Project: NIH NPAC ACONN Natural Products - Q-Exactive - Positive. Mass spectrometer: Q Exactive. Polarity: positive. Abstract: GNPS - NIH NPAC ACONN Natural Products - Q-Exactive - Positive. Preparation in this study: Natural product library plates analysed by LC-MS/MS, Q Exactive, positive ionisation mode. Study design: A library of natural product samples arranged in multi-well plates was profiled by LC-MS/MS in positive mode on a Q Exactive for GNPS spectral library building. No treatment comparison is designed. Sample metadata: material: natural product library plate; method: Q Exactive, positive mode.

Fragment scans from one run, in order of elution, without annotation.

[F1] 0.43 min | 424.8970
76.9462  0.03
90.9767  1.00
98.0725  0.03
217.9208  0.03
220.9345  0.64
288.9222  0.30
360.8496  0.06

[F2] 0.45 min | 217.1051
61.0111  0.13
72.0811  0.02
80.9480  0.03
97.0076  0.02
139.0003  0.08
156.9767  0.02
157.0111  1.00
174.9852  0.01
180.0269  0.02
199.0035  0.03
217.1048  0.69

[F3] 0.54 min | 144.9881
61.0111  0.09
62.0189  1.00
63.0222  0.02
63.9981  0.05
70.9581  0.03
71.9296  0.04
72.9373  0.03
79.0214  0.59
90.9477  0.07
105.9806  0.04
108.9582  0.02
114.9861  0.53
115.9812  0.03
116.9092  0.06
123.9914  0.43
134.9197  0.43
135.9282  0.02
137.9432  0.02

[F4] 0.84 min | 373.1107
84.9598  0.72
102.9702  0.13
120.9807  0.05
134.0107  0.04
162.9735  0.39
180.9842  1.00
198.9943  0.10
203.9993  0.05
285.1126  0.07
295.0974  0.05
313.1068  0.40
331.1176  0.14
360.4276  0.04

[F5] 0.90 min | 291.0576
56.9653  0.01
79.0212  0.01
159.0324  0.01
171.0332  0.01
175.0283  0.02
195.0325  0.04
213.0435  0.42
231.0541  1.00
249.0645  0.29
254.0695  0.03
291.0576  0.06

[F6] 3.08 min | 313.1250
127.0367  0.07
209.0784  1.00
213.0732  0.47
227.0089  0.04
227.0315  0.82

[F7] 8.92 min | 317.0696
56.9652  0.06
84.9597  0.47
102.9702  0.04
197.8904  0.03
259.0274  0.08
266.8939  0.03
274.0516  0.04
277.0395  0.07
285.2812  0.04
287.0227  1.00
302.0468  0.10
305.0338  0.16
307.0843  0.04
317.0694  0.62

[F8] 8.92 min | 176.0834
65.9574  0.08
111.1289  0.07
121.0045  0.07
134.9541  0.10
135.0439  0.09
152.9648  0.20
161.0598  1.00
176.0826  0.72

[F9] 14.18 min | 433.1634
104.0335  0.04
109.0648  0.04
175.0766  0.05
177.0542  0.04
189.1265  0.06
243.0643  0.04
285.1116  1.00
303.1208  0.13
377.1032  0.10
433.1624  0.38

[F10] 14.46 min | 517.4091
79.0959  0.03
118.9741  0.03
186.9531  0.03
193.1311  0.13
236.1369  1.00
372.9511  0.04
425.3892  0.04
457.3736  0.08
517.4100  0.59

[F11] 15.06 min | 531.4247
53.9095  0.03
84.1103  0.03
123.1627  0.04
129.0278  0.04
207.1466  0.19
250.1524  1.00
250.1778  0.08
309.0428  0.04
342.4213  0.04
427.7350  0.04
471.3920  0.08
531.4245  0.65

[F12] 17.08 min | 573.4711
193.1311  0.15
236.1368  1.00
322.0327  0.01
354.4365  0.01
497.5472  0.01
513.4392  0.05
553.3644  0.02
573.4708  0.33
